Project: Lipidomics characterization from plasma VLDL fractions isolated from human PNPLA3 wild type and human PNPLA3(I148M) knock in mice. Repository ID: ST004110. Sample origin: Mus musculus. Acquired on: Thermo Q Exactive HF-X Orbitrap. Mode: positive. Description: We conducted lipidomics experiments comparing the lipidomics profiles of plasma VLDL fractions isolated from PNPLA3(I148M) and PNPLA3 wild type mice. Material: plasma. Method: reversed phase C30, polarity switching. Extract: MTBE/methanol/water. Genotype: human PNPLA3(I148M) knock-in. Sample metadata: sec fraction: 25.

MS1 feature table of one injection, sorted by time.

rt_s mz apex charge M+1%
394 366.1395 2.0e5 - -
397 302.3054 2.4e5 - -
399 791.6897 1.9e5 - -
399 459.3204 1.8e5 - -
399 407.3339 1.5e5 - -
399 266.1728 1.5e5 - -
400 759.6739 2.8e5 - -
400 786.6861 1.8e5 - -
400 875.7567 1.5e5 1 83
401 760.6668 3.7e5 - -
401 703.5407 2.6e5 - -
402 584.4738 7.0e5 - -
402 678.4709 3.7e5 1 42
402 776.5736 1.7e5 1 47
403 384.3472 3.2e5 1 32
404 600.4686 5.9e5 - -
404 541.4509 2.6e5 - -
405 790.5899 2.7e5 - -
405 645.4984 2.0e5 - -
405 804.6052 1.5e5 - -
405 392.3733 1.6e5 - -
405 834.6155 1.5e5 - -
406 747.5664 2.0e5 - -
406 689.5246 1.8e5 - -
406 375.3469 1.8e5 - -
408 644.4950 4.8e5 - -
408 435.3222 1.6e5 - -
409 454.2928 5.0e5 1 29
409 479.3483 3.2e5 - -
409 436.3420 2.8e5 1 40
409 429.2404 2.7e5 - -
409 279.1584 1.5e5 - -
410 803.5444 2.3e5 - -
412 688.5212 3.6e5 - -
412 760.5786 2.2e5 1 44
412 452.3583 1.4e5 - -
413 628.4999 6.6e5 1 40
413 319.2842 1.7e5 - -
413 732.5473 2.7e5 - -
413 369.2977 1.6e5 - -
414 659.5138 3.9e5 1 27
414 585.4772 2.5e5 - -
414 582.4943 1.7e5 - -
414 408.3323 1.5e5 - -
414 339.3734 1.5e5 - -
415 716.5521 3.5e5 - -
416 371.3155 6.0e5 1 26
416 388.3420 2.8e5 - -
418 336.3257 2.4e5 - -
420 538.4680 2.4e5 1 36
420 552.4027 7.0e5 1 32
422 791.5928 1.4e5 - -
425 494.4418 1.5e5 - -
426 226.9515 2.1e5 - -
428 261.0658 4.9e5 - -
428 226.0120 3.7e5 - -
428 256.0867 2.0e5 - -
428 224.0117 1.6e5 - -
432 673.5297 1.7e5 - -
434 450.4156 2.9e5 - -
434 433.3889 1.7e5 - -
435 746.6762 4.5e5 - -
436 721.5858 7.6e5 1 45
436 683.6093 4.0e5 1 58
436 665.5972 3.2e5 - -
437 761.6928 2.4e5 1 42
437 726.6116 2.3e5 - -
437 717.5561 1.5e5 - -
438 790.6866 6.5e5 - -
438 409.3120 2.2e5 - -
440 666.6023 1.5e5 - -
441 679.6355 3.0e5 1 54
441 353.3027 1.7e5 - -
441 769.7147 1.6e5 - -
442 705.6389 4.8e5 - -
443 702.2142 5.1e5 1 61
443 596.5099 1.5e5 - -
444 684.6606 1.6e5 - -
448 420.3682 1.8e5 - -
450 436.3578 5.2e5 - -
452 747.6832 2.7e5 - -
452 716.6311 1.8e5 - -
452 552.4839 1.7e5 - -
452 740.5780 2.2e5 - -
455 791.6895 1.7e5 - -
457 478.4106 1.6e5 - -
458 508.4574 3.4e5 1 33
458 492.4029 2.2e5 - -
460 470.4206 2.4e5 - -
460 232.1545 1.7e5 - -
465 270.2427 2.0e5 - -
476 339.3452 3.9e5 - -
482 419.3154 1.8e5 - -
483 566.4995 2.5e5 - -
490 441.2978 1.9e5 - -
494 312.3259 3.3e5 - -
501 223.0700 7.9e5 - -
501 285.1308 4.4e5 - -
501 225.0654 3.2e5 - -
501 517.2567 1.8e5 - -
501 310.2352 1.7e5 - -
501 786.6858 1.7e5 - -
502 729.6510 6.9e5 1 48
502 751.6332 4.8e5 1 49
502 739.5736 4.7e5 - -
502 725.6876 3.6e5 1 38
502 759.6735 3.3e5 - -
502 760.6663 3.2e5 - -
502 461.3364 2.1e5 - -
502 344.1761 1.8e5 - -
502 875.7567 1.7e5 - -
503 277.0694 1.8e5 - -
503 281.1221 1.7e5 - -
503 709.6821 1.6e5 1 65
504 215.0792 2.1e5 - -
504 423.3451 2.1e5 - -
513 360.3235 4.8e5 - -
514 776.2333 3.9e5 1 69
527 498.2888 3.8e5 1 31
527 480.2782 3.8e5 1 35
527 738.5340 1.4e5 - -
528 755.5611 7.7e5 1 51
530 580.4342 3.0e5 1 32
532 256.0868 1.6e5 - -
561 512.5043 1.8e5 1 36
570 447.3454 1.9e5 - -
576 340.3575 1.5e5 - -
577 466.5349 5.8e5 1 30
590 850.2523 2.5e5 1 86
592 854.5551 2.3e5 - -
592 248.1242 1.5e5 - -
604 395.3504 4.0e5 - -
605 325.1618 1.8e5 - -
607 221.1760 1.5e5 - -
607 830.5555 1.5e5 - -
610 639.5830 1.9e5 - -
611 745.6577 4.4e5 - -
615 674.6204 3.8e5 1 46
616 675.5444 4.3e5 1 47
617 659.6041 6.1e5 1 36
617 637.6248 6.1e5 1 43
617 746.6602 2.0e5 - -
618 288.9219 2.1e5 - -
624 778.5394 3.1e5 1 54
624 494.4765 2.6e5 - -
624 830.5554 2.6e5 1 60
624 772.5491 1.4e5 - -
625 207.1242 2.6e5 - -
627 801.5993 6.4e5 1 44
632 531.4084 2.5e5 1 28
632 705.5546 1.5e5 - -
633 553.3902 1.5e5 - -
635 280.0967 1.6e5 - -
635 256.0869 1.4e5 - -
642 255.1063 4.5e5 - -
646 754.5393 3.4e5 1 47
647 874.5583 2.4e5 1 43
653 269.1972 1.5e5 - -
653 663.6407 1.5e5 - -
654 683.6094 6.8e5 1 47
654 705.5912 3.4e5 1 52
654 263.1250 2.2e5 - -
654 233.1537 1.4e5 - -
654 801.5990 7.3e5 1 47
654 608.4656 4.6e5 1 44
656 277.1407 1.9e5 - -
656 254.1610 1.4e5 - -
660 774.5648 2.4e5 1 44
662 926.2710 2.0e5 - -
662 925.2714 1.9e5 - -
664 205.1296 4.7e5 - -
664 924.2705 1.9e5 - -
665 457.2774 1.7e5 - -
666 219.1450 1.9e5 - -
669 405.1257 1.7e5 - -
669 225.1348 6.8e5 - -
669 778.5372 1.8e5 - -
669 290.2338 1.6e5 - -
669 213.1711 1.4e5 - -
670 493.4732 6.5e5 - -
670 269.1720 2.2e5 - -
670 223.1918 2.0e5 - -
670 295.1878 1.9e5 - -
671 203.1391 1.9e5 - -
673 253.1274 2.1e5 - -
675 792.5546 7.4e5 1 53
676 253.1659 7.0e5 - -
676 213.1096 2.5e5 - -
676 281.1722 1.5e5 - -
676 228.1457 1.4e5 - -
677 214.1300 2.3e5 - -
677 255.0855 2.0e5 - -
677 237.1345 1.8e5 - -
677 224.1501 1.5e5 - -
679 828.5520 2.1e5 - -
679 325.1982 1.6e5 - -
681 351.3298 1.8e5 - -
682 213.1347 5.9e5 - -
682 809.5780 3.1e5 - -
682 255.1816 2.3e5 - -
